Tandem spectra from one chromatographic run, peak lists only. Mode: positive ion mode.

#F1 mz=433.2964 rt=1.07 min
m/e | Rel. Int.
197.010 | 128
198.990 | 127
213.005 | 314
214.984 | 386
229.000 | 999
230.979 | 101
232.995 | 225
247.010 | 439
248.990 | 126
267.088 | 177
281.104 | 171
283.082 | 142
301.123 | 91
433.295 | 645

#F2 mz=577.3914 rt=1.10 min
m/e | Rel. Int.
240.982 | 631
254.961 | 999
254.997 | 617
256.976 | 342
258.993 | 167
268.976 | 475
270.992 | 255
272.971 | 220
274.987 | 290
325.075 | 640
339.091 | 275
409.169 | 425
493.262 | 247
495.279 | 217

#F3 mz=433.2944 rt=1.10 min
m/e | Rel. Int.
197.011 | 176
198.990 | 138
213.005 | 319
214.984 | 375
229.000 | 999
232.995 | 280
247.010 | 419
248.989 | 87
267.089 | 172
281.104 | 173
283.081 | 146
297.098 | 116
299.078 | 101
433.295 | 735

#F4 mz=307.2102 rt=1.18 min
m/e | Rel. Int.
84.044 | 61
107.048 | 42
130.049 | 45
153.002 | 127
155.018 | 193
171.013 | 999
190.985 | 42
208.995 | 69
221.101 | 47
223.117 | 131
239.111 | 369
307.210 | 263

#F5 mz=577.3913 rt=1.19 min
m/e | Rel. Int.
240.981 | 553
254.961 | 999
254.997 | 617
256.976 | 408
268.977 | 476
270.993 | 189
272.971 | 243
274.987 | 289
325.075 | 654
339.091 | 263
409.168 | 524
423.184 | 172
493.262 | 211
495.276 | 219

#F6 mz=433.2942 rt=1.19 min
m/e | Rel. Int.
197.010 | 205
198.989 | 123
213.005 | 274
214.984 | 383
229.000 | 999
230.979 | 68
232.995 | 225
247.010 | 345
267.088 | 186
281.104 | 162
283.083 | 104
297.099 | 91
299.079 | 69
433.294 | 573

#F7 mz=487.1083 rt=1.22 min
m/e | Rel. Int.
84.959 | 83
107.048 | 999
170.995 | 91
174.990 | 71
178.985 | 69
189.005 | 70
193.001 | 269
201.006 | 93
219.016 | 521
237.027 | 407
277.021 | 495
295.032 | 628
383.062 | 659
441.103 | 88

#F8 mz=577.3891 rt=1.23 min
m/e | Rel. Int.
240.982 | 698
254.961 | 999
254.997 | 588
256.977 | 371
258.992 | 176
268.977 | 518
270.992 | 253
272.971 | 274
274.987 | 315
325.075 | 706
339.091 | 302
409.168 | 457
493.262 | 201
495.278 | 187

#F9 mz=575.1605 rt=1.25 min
m/e | Rel. Int.
107.048 | 590
150.990 | 129
190.985 | 128
193.001 | 248
208.995 | 463
219.016 | 319
237.026 | 249
239.021 | 66
249.026 | 100
267.036 | 78
277.021 | 493
295.031 | 693
383.062 | 999
441.105 | 229

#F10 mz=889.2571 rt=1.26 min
m/e | Rel. Int.
107.048 | 257
174.990 | 41
193.001 | 138
219.016 | 263
237.026 | 152
239.022 | 58
277.021 | 350
295.031 | 440
383.062 | 999
441.106 | 141
459.079 | 133
487.109 | 127

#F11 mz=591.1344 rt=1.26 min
m/e | Rel. Int.
107.048 | 939
148.952 | 83
178.978 | 77
206.957 | 319
234.988 | 480
264.998 | 121
275.019 | 59
292.993 | 999
295.024 | 47
323.014 | 88
351.035 | 72

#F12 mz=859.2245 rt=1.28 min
m/e | Rel. Int.
107.048 | 426
178.978 | 97
206.957 | 108
234.989 | 356
236.983 | 49
264.997 | 64
289.968 | 56
292.993 | 999
295.025 | 93
323.017 | 361
351.035 | 197
353.027 | 78
399.034 | 204
457.075 | 237

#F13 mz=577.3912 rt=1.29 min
m/e | Rel. Int.
240.982 | 590
254.962 | 999
254.998 | 625
256.976 | 395
268.977 | 439
270.992 | 279
272.972 | 233
274.987 | 290
325.075 | 606
339.092 | 294
385.067 | 174
409.170 | 480
493.263 | 202
495.279 | 190

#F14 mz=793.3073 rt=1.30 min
m/e | Rel. Int.
107.049 | 78
157.046 | 103
391.155 | 999
425.139 | 205

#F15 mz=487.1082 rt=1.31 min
m/e | Rel. Int.
84.959 | 70
107.048 | 999
170.995 | 83
174.990 | 67
178.985 | 71
189.006 | 69
193.001 | 267
201.006 | 78
219.016 | 554
237.026 | 375
277.021 | 480
295.032 | 662
383.062 | 650
441.104 | 100

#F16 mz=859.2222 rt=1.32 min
m/e | Rel. Int.
107.048 | 460
178.977 | 90
206.957 | 123
234.988 | 376
236.983 | 46
264.996 | 56
275.019 | 50
292.993 | 999
295.024 | 79
323.017 | 373
351.035 | 214
353.029 | 73
399.034 | 196
457.076 | 255

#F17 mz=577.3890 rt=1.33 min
m/e | Rel. Int.
240.982 | 606
254.961 | 999
254.997 | 602
256.977 | 427
268.977 | 457
270.993 | 217
272.972 | 227
274.987 | 310
325.075 | 698
339.091 | 306
385.065 | 229
409.168 | 502
493.262 | 253
495.278 | 183

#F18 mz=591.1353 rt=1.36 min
m/e | Rel. Int.
107.048 | 922
148.952 | 89
178.977 | 93
206.957 | 270
234.988 | 461
252.999 | 55
264.998 | 134
292.993 | 999
295.024 | 55
323.014 | 79
351.034 | 107

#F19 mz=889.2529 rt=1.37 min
m/e | Rel. Int.
107.048 | 258
193.001 | 119
201.005 | 46
219.016 | 262
237.026 | 157
239.021 | 43
277.021 | 375
295.032 | 457
383.062 | 999
441.105 | 145
459.079 | 122
487.110 | 132

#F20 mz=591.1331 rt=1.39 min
m/e | Rel. Int.
107.048 | 999
148.952 | 110
166.963 | 62
178.978 | 92
206.957 | 306
234.988 | 479
236.983 | 41
252.999 | 42
264.998 | 133
275.018 | 59
292.993 | 978
295.023 | 49
323.016 | 119
351.035 | 97

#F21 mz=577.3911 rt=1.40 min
m/e | Rel. Int.
107.049 | 220
240.982 | 751
254.961 | 999
254.997 | 627
256.977 | 401
268.977 | 445
270.992 | 217
272.972 | 238
274.987 | 286
325.076 | 754
339.091 | 368
385.066 | 257
409.169 | 536
493.261 | 279

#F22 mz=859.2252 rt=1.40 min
m/e | Rel. Int.
107.048 | 482
178.978 | 83
196.989 | 44
206.957 | 139
234.988 | 457
264.998 | 68
292.993 | 999
295.025 | 58
323.017 | 351
351.035 | 213
353.029 | 71
379.029 | 59
399.035 | 229
457.076 | 219

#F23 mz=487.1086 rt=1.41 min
m/e | Rel. Int.
84.959 | 68
107.048 | 999
170.995 | 90
174.990 | 74
189.006 | 71
193.001 | 261
201.005 | 84
219.016 | 515
237.027 | 391
239.021 | 78
277.021 | 506
295.032 | 632
383.063 | 649
441.103 | 88

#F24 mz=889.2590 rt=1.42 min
m/e | Rel. Int.
107.048 | 211
170.995 | 46
193.001 | 111
219.016 | 211
237.026 | 152
239.021 | 48
277.021 | 374
295.032 | 422
381.068 | 40
383.063 | 999
441.107 | 137
459.077 | 96
487.108 | 140

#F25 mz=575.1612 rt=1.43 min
m/e | Rel. Int.
107.048 | 593
132.980 | 73
150.990 | 134
174.990 | 77
190.985 | 130
193.001 | 271
208.995 | 457
219.016 | 309
237.027 | 279
249.026 | 99
277.021 | 530
295.032 | 700
383.062 | 999
441.104 | 212

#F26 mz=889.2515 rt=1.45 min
m/e | Rel. Int.
107.048 | 243
170.995 | 44
174.990 | 40
193.001 | 156
219.016 | 255
237.027 | 154
239.021 | 48
277.021 | 346
295.032 | 444
383.062 | 999
441.106 | 146
459.077 | 104
487.110 | 115

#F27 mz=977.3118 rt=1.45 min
m/e | Rel. Int.
107.048 | 213
190.985 | 110
193.000 | 206
208.995 | 363
219.016 | 158
237.027 | 134
239.021 | 57
249.026 | 113
277.021 | 373
295.032 | 619
383.062 | 999
441.108 | 259
517.120 | 262
575.159 | 118

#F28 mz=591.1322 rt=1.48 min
m/e | Rel. Int.
107.048 | 999
148.952 | 95
166.963 | 42
178.977 | 78
206.957 | 284
234.988 | 435
252.998 | 40
264.998 | 137
275.020 | 59
292.993 | 990
323.013 | 108
351.036 | 117

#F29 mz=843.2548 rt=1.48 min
m/e | Rel. Int.
107.048 | 681
155.852 | 60
193.001 | 136
219.016 | 246
237.025 | 95
239.022 | 67
277.021 | 293
295.032 | 360
383.063 | 999
441.069 | 75
453.096 | 74
459.078 | 217
761.579 | 62
805.524 | 84

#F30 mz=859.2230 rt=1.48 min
m/e | Rel. Int.
107.048 | 405
178.978 | 85
206.957 | 124
234.988 | 381
264.997 | 79
275.020 | 44
292.993 | 999
295.024 | 55
323.018 | 330
351.036 | 229
353.029 | 70
379.031 | 59
399.036 | 200
457.075 | 255

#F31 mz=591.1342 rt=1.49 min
m/e | Rel. Int.
107.048 | 978
148.953 | 90
166.963 | 44
178.977 | 66
206.957 | 267
216.978 | 40
234.988 | 434
264.998 | 151
275.020 | 72
292.994 | 999
295.025 | 54
323.015 | 128
351.035 | 98

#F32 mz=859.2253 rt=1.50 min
m/e | Rel. Int.
107.048 | 411
178.978 | 85
206.957 | 117
234.988 | 359
236.983 | 49
264.998 | 53
292.993 | 999
323.018 | 386
351.036 | 214
353.029 | 91
378.022 | 47
379.026 | 53
399.034 | 240
457.077 | 206

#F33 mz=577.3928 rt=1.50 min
m/e | Rel. Int.
240.982 | 734
254.961 | 999
254.997 | 611
256.977 | 370
268.977 | 451
270.991 | 238
272.972 | 244
274.987 | 236
325.075 | 631
339.091 | 309
409.168 | 426
423.182 | 168
493.260 | 227
495.276 | 181

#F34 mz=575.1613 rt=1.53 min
m/e | Rel. Int.
107.048 | 675
132.980 | 70
150.990 | 144
174.991 | 104
190.985 | 157
193.001 | 219
208.995 | 402
219.016 | 308
237.027 | 173
267.038 | 83
277.021 | 449
295.032 | 657
383.062 | 999
441.106 | 185

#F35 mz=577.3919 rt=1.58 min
m/e | Rel. Int.
240.982 | 677
254.961 | 999
254.998 | 715
256.977 | 407
268.976 | 518
270.992 | 209
272.971 | 276
274.987 | 284
325.075 | 714
339.091 | 311
409.167 | 434
423.184 | 227
493.261 | 266
495.278 | 196

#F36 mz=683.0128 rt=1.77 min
m/e | Rel. Int.
294.051 | 69
358.979 | 106
371.997 | 75
376.990 | 108
405.172 | 173
422.939 | 146
460.034 | 105
461.039 | 89
462.032 | 999
463.039 | 606
525.994 | 107
527.005 | 62
528.009 | 102
683.020 | 67

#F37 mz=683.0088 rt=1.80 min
m/e | Rel. Int.
294.052 | 70
358.980 | 84
371.998 | 90
376.988 | 99
405.168 | 221
422.939 | 147
460.032 | 119
461.037 | 77
462.032 | 999
463.039 | 681
525.994 | 105
528.011 | 89
544.180 | 49
594.863 | 53

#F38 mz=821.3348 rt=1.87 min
m/e | Rel. Int.
107.048 | 106
171.062 | 110
405.170 | 999
439.154 | 219

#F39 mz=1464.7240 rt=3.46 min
m/e | Rel. Int.
84.005 | 54
177.792 | 56
306.948 | 58
330.703 | 68
351.138 | 105
395.941 | 61
683.336 | 999
684.335 | 676
743.357 | 779
744.359 | 797
772.642 | 66
930.150 | 83
955.645 | 79
1010.316 | 75

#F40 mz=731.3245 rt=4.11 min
m/e | Rel. Int.
219.016 | 231
237.027 | 321
239.057 | 101
241.073 | 129
293.104 | 81
385.115 | 80
415.177 | 62
441.190 | 109
523.272 | 341
541.280 | 991
559.290 | 133
685.324 | 307
703.330 | 677
731.327 | 999

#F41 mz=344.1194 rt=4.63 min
m/e | Rel. Int.
163.017 | 60
180.043 | 61
205.038 | 41
319.088 | 155
321.104 | 999
344.119 | 311

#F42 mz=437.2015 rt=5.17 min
m/e | Rel. Int.
81.069 | 436
95.085 | 652
109.101 | 999
133.100 | 492
155.009 | 317
176.923 | 322
187.146 | 376
189.163 | 376
201.164 | 504
265.279 | 332

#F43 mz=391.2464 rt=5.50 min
m/e | Rel. Int.
130.979 | 46
148.989 | 465
149.022 | 999
167.000 | 393
167.032 | 122

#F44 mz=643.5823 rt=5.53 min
m/e | Rel. Int.
87.044 | 41
113.070 | 172
153.002 | 140
155.018 | 220
171.013 | 999
194.029 | 51
391.303 | 134
407.300 | 53
507.948 | 40
605.159 | 41
640.573 | 44
643.586 | 207

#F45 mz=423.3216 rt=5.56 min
m/e | Rel. Int.
81.069 | 501
93.069 | 163
95.085 | 999
107.085 | 207
109.100 | 336
121.100 | 204
133.100 | 152
137.132 | 497
163.147 | 219
175.147 | 378
259.168 | 177
287.199 | 892
405.312 | 198
423.320 | 564

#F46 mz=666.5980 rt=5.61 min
m/e | Rel. Int.
153.002 | 97
155.018 | 205
171.013 | 999
194.029 | 53
391.303 | 189
643.583 | 176

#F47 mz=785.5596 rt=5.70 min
m/e | Rel. Int.
197.011 | 24
213.006 | 33
214.006 | 12
229.000 | 136
230.001 | 16
230.998 | 20
247.010 | 46
281.105 | 16
349.196 | 135
404.321 | 11
405.330 | 14
449.291 | 17
769.626 | 14
785.569 | 999

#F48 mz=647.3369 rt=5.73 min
m/e | Rel. Int.
527.388 | 106
607.749 | 13
647.337 | 999

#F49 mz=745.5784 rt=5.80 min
m/e | Rel. Int.
240.982 | 622
254.961 | 999
254.997 | 722
256.977 | 390
268.977 | 485
270.992 | 262
272.972 | 207
274.987 | 262
325.076 | 368
339.091 | 192
409.168 | 292
411.182 | 123
493.262 | 157
661.453 | 128

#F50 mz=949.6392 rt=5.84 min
m/e | Rel. Int.
75.026 | 186
77.041 | 300
79.021 | 114
83.085 | 134
91.057 | 999
93.036 | 494
95.015 | 111
105.072 | 334
114.073 | 109
133.103 | 124
147.119 | 606
170.135 | 133
863.542 | 116
933.609 | 184

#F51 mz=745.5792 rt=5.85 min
m/e | Rel. Int.
240.982 | 879
254.961 | 999
254.997 | 751
256.977 | 364
258.992 | 189
268.977 | 491
270.992 | 292
272.971 | 302
274.988 | 357
325.075 | 564
339.091 | 296
409.168 | 268
493.263 | 174
577.358 | 170

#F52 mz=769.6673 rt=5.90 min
m/e | Rel. Int.
197.011 | 183
198.989 | 118
213.005 | 301
214.984 | 466
229.000 | 999
230.980 | 94
232.995 | 208
247.010 | 340
248.990 | 83
435.274 | 60
769.669 | 917

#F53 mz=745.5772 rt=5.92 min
m/e | Rel. Int.
240.982 | 810
254.961 | 999
254.997 | 725
256.977 | 493
258.992 | 171
268.977 | 592
270.992 | 267
272.971 | 285
274.987 | 300
289.003 | 160
325.075 | 596
339.091 | 302
409.168 | 268
493.262 | 189

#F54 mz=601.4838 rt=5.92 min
m/e | Rel. Int.
197.010 | 168
198.991 | 136
213.005 | 332
214.985 | 414
229.000 | 999
230.979 | 108
232.994 | 245
247.011 | 374
248.990 | 104
252.017 | 64
267.089 | 84
281.104 | 105
283.083 | 94
601.482 | 781

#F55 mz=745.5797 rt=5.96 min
m/e | Rel. Int.
240.982 | 691
254.961 | 999
254.997 | 634
256.977 | 358
258.992 | 139
268.977 | 566
270.993 | 303
272.972 | 288
274.987 | 301
289.003 | 120
325.075 | 539
339.091 | 266
409.169 | 330
577.359 | 142

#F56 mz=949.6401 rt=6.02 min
m/e | Rel. Int.
75.026 | 269
77.041 | 288
79.021 | 163
83.085 | 141
91.057 | 999
93.036 | 597
95.015 | 134
105.073 | 336
114.073 | 132
119.088 | 117
133.104 | 162
147.119 | 854
170.135 | 108
933.606 | 189

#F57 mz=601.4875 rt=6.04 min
m/e | Rel. Int.
197.010 | 156
198.990 | 99
213.005 | 290
214.984 | 372
229.000 | 999
230.979 | 68
232.995 | 185
247.011 | 304
248.990 | 112
267.089 | 94
281.105 | 108
283.084 | 70
299.079 | 58
601.483 | 810

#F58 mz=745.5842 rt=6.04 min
m/e | Rel. Int.
240.982 | 727
254.961 | 999
254.998 | 766
256.977 | 487
258.993 | 186
268.977 | 608
270.992 | 300
272.972 | 330
274.988 | 339
325.075 | 497
339.091 | 283
409.170 | 290
577.355 | 167
663.467 | 153

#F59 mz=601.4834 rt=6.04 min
m/e | Rel. Int.
197.010 | 240
198.989 | 120
213.005 | 289
214.984 | 433
229.000 | 999
230.980 | 92
232.995 | 251
247.011 | 368
248.990 | 119
267.089 | 90
281.103 | 110
283.084 | 75
297.098 | 57
601.483 | 749

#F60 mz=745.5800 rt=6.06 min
m/e | Rel. Int.
240.982 | 619
254.962 | 999
254.998 | 670
256.978 | 391
258.993 | 134
268.977 | 466
270.992 | 246
272.972 | 225
274.987 | 256
325.075 | 480
339.092 | 264
409.170 | 282
423.183 | 126
661.451 | 126

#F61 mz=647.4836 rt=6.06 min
m/e | Rel. Int.
165.897 | 20
335.217 | 126
360.227 | 23
366.681 | 23
384.816 | 23
391.243 | 132
647.480 | 999

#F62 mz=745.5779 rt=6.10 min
m/e | Rel. Int.
240.982 | 643
254.961 | 999
254.997 | 627
256.977 | 368
258.992 | 139
268.976 | 479
270.992 | 281
272.971 | 297
274.987 | 229
289.003 | 129
325.075 | 417
339.091 | 232
409.169 | 219
661.447 | 126

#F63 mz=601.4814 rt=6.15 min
m/e | Rel. Int.
197.011 | 212
198.989 | 133
213.005 | 304
214.984 | 460
229.000 | 999
230.980 | 88
232.995 | 214
247.011 | 285
248.991 | 92
267.089 | 81
281.104 | 102
283.085 | 73
297.098 | 57
601.479 | 921

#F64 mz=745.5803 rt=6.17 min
m/e | Rel. Int.
240.982 | 765
254.961 | 999
254.998 | 723
256.977 | 416
258.992 | 162
268.977 | 489
270.993 | 262
272.972 | 252
274.987 | 326
325.075 | 434
339.091 | 314
409.168 | 277
493.262 | 162
661.443 | 148

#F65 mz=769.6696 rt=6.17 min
m/e | Rel. Int.
197.010 | 204
198.990 | 140
213.005 | 319
214.984 | 418
229.000 | 999
230.979 | 74
232.995 | 235
247.011 | 309
248.990 | 121
252.015 | 62
267.086 | 45
435.269 | 42
769.667 | 897

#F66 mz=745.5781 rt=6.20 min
m/e | Rel. Int.
240.982 | 692
254.961 | 999
254.998 | 698
256.977 | 385
258.993 | 168
268.976 | 466
270.993 | 246
272.972 | 263
274.987 | 296
325.075 | 456
339.091 | 284
409.168 | 289
423.183 | 140
661.444 | 132

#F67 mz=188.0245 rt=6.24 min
m/e | Rel. Int.
105.953 | 77
121.965 | 71
123.964 | 999
146.979 | 342
146.997 | 141
164.990 | 82
165.007 | 414
188.023 | 70

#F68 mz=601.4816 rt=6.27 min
m/e | Rel. Int.
197.010 | 170
198.989 | 101
213.005 | 357
214.984 | 441
229.000 | 999
230.980 | 96
232.995 | 213
247.010 | 369
248.990 | 82
267.088 | 105
281.104 | 135
297.098 | 81
299.077 | 92
601.481 | 913

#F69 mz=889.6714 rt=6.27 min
m/e | Rel. Int.
75.026 | 278
77.042 | 267
79.021 | 153
83.085 | 168
91.057 | 954
93.036 | 546
105.072 | 363
133.104 | 274
147.119 | 999
161.135 | 147
170.134 | 177
217.197 | 304
231.213 | 140
315.307 | 151

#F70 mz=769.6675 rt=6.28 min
m/e | Rel. Int.
197.010 | 177
198.990 | 134
213.005 | 364
214.984 | 510
229.000 | 999
230.979 | 79
231.016 | 58
232.995 | 245
247.010 | 358
248.990 | 89
252.017 | 58
281.105 | 48
435.276 | 51
769.669 | 949

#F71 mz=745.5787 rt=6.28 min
m/e | Rel. Int.
240.982 | 601
254.962 | 999
254.998 | 684
256.977 | 294
258.992 | 164
268.977 | 502
270.992 | 284
272.972 | 278
274.986 | 271
325.075 | 485
339.092 | 255
409.169 | 278
661.448 | 139
663.465 | 120

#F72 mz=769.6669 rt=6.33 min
m/e | Rel. Int.
197.010 | 158
198.990 | 131
213.005 | 317
214.984 | 408
229.000 | 999
230.979 | 93
232.995 | 219
247.011 | 285
248.989 | 135
267.088 | 53
281.104 | 48
435.275 | 49
769.667 | 825

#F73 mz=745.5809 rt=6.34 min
m/e | Rel. Int.
240.982 | 674
254.961 | 999
254.998 | 691
256.976 | 356
258.992 | 134
268.977 | 492
270.992 | 275
272.972 | 252
274.987 | 305
325.075 | 490
339.091 | 305
409.169 | 309
493.259 | 135
661.447 | 152

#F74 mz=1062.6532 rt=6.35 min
m/e | Rel. Int.
75.026 | 276
77.042 | 299
79.021 | 135
83.085 | 134
91.057 | 999
93.036 | 424
95.015 | 85
105.073 | 256
116.052 | 95
119.088 | 114
147.119 | 558
170.136 | 96
923.503 | 173
993.569 | 290

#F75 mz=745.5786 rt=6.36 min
m/e | Rel. Int.
240.982 | 657
254.961 | 999
254.997 | 650
256.977 | 311
258.992 | 147
268.977 | 454
270.993 | 270
272.971 | 233
274.988 | 276
325.076 | 466
339.091 | 276
409.169 | 294
493.261 | 127
577.352 | 132

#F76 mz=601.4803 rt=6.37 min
m/e | Rel. Int.
197.011 | 186
198.989 | 138
213.006 | 277
214.985 | 471
229.000 | 999
230.978 | 73
232.995 | 287
247.010 | 361
248.990 | 105
267.088 | 123
281.103 | 103
283.083 | 64
297.099 | 54
601.482 | 894

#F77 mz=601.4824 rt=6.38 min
m/e | Rel. Int.
197.010 | 157
198.989 | 100
213.005 | 286
214.984 | 437
229.000 | 999
230.980 | 111
232.995 | 248
247.011 | 306
248.989 | 100
267.088 | 79
281.105 | 105
283.082 | 72
297.098 | 73
601.480 | 804

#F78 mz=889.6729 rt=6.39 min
m/e | Rel. Int.
75.026 | 253
77.041 | 164
79.021 | 188
83.085 | 140
91.057 | 999
93.036 | 534
95.015 | 141
105.072 | 297
133.103 | 199
147.119 | 876
170.135 | 150
217.196 | 224
315.306 | 135
385.384 | 100

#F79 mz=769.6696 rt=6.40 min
m/e | Rel. Int.
197.010 | 195
198.989 | 144
213.005 | 287
214.984 | 420
229.000 | 999
230.979 | 94
231.015 | 44
232.995 | 214
247.010 | 341
248.990 | 88
252.016 | 58
267.088 | 46
281.104 | 46
769.669 | 835

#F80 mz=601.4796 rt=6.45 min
m/e | Rel. Int.
197.010 | 186
198.989 | 95
213.005 | 315
214.984 | 392
229.000 | 999
230.979 | 100
232.995 | 299
247.011 | 375
248.989 | 97
267.089 | 115
281.104 | 93
283.083 | 70
297.098 | 70
601.481 | 874

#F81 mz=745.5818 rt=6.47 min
m/e | Rel. Int.
240.982 | 599
254.961 | 999
254.997 | 659
256.977 | 371
258.993 | 142
268.977 | 527
270.992 | 295
272.971 | 235
274.987 | 281
325.075 | 434
339.091 | 360
409.169 | 292
423.183 | 148
661.449 | 122

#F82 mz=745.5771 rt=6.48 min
m/e | Rel. Int.
240.982 | 706
254.961 | 999
254.997 | 736
256.977 | 388
268.977 | 481
270.991 | 252
272.971 | 232
274.987 | 379
325.074 | 439
339.091 | 248
409.169 | 235
423.186 | 139
493.260 | 180
661.448 | 155

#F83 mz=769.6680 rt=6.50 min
m/e | Rel. Int.
197.010 | 154
198.990 | 106
213.005 | 281
214.985 | 467
229.000 | 951
230.980 | 98
232.995 | 277
247.010 | 370
248.989 | 79
252.016 | 50
267.089 | 43
281.104 | 45
435.273 | 49
769.669 | 999

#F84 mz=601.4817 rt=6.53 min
m/e | Rel. Int.
197.011 | 187
198.989 | 132
213.005 | 306
214.985 | 400
229.000 | 999
230.979 | 97
232.995 | 175
247.011 | 310
248.989 | 110
267.088 | 121
281.104 | 104
283.083 | 65
297.099 | 77
601.481 | 853

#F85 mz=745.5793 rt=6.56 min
m/e | Rel. Int.
240.982 | 692
254.961 | 999
254.997 | 666
256.976 | 394
258.993 | 157
268.977 | 550
270.993 | 258
272.972 | 290
274.986 | 320
325.075 | 539
339.091 | 232
409.168 | 298
493.259 | 148
677.477 | 119

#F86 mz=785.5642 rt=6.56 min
m/e | Rel. Int.
135.116 | 21
154.932 | 19
213.005 | 41
214.984 | 33
220.171 | 22
229.000 | 214
230.000 | 41
230.996 | 49
233.753 | 21
247.010 | 104
281.104 | 54
297.096 | 26
785.570 | 999

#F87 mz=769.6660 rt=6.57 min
m/e | Rel. Int.
197.010 | 153
198.990 | 104
213.005 | 310
214.984 | 460
217.000 | 40
229.000 | 987
230.979 | 104
231.015 | 55
232.995 | 210
247.010 | 353
248.990 | 80
435.275 | 51
769.668 | 999

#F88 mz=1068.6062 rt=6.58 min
m/e | Rel. Int.
91.056 | 59
147.119 | 55
229.000 | 65
292.778 | 38
397.257 | 43
424.769 | 40
433.295 | 113
540.918 | 42
563.688 | 50
601.483 | 106
1068.610 | 999

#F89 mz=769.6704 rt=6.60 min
m/e | Rel. Int.
197.010 | 160
198.989 | 106
213.005 | 252
214.984 | 442
229.000 | 999
230.979 | 95
232.995 | 233
247.010 | 343
248.990 | 77
252.015 | 42
769.668 | 852

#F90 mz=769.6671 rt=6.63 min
m/e | Rel. Int.
197.010 | 211
198.989 | 110
213.005 | 317
214.984 | 458
229.000 | 999
230.979 | 95
231.016 | 49
232.995 | 261
247.010 | 349
248.990 | 84
252.016 | 56
281.105 | 41
435.274 | 51
769.669 | 866

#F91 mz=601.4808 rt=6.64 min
m/e | Rel. Int.
197.010 | 191
198.989 | 106
213.005 | 314
214.984 | 462
229.000 | 999
230.980 | 75
232.995 | 232
247.011 | 350
248.989 | 88
267.088 | 114
281.103 | 104
283.083 | 72
299.078 | 82
601.481 | 853

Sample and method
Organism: Cucumis melo
MS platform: Q Exactive
Treatment: fengycin
Material: seed radicle
Title: Bacterized roots 3 (missing samples)
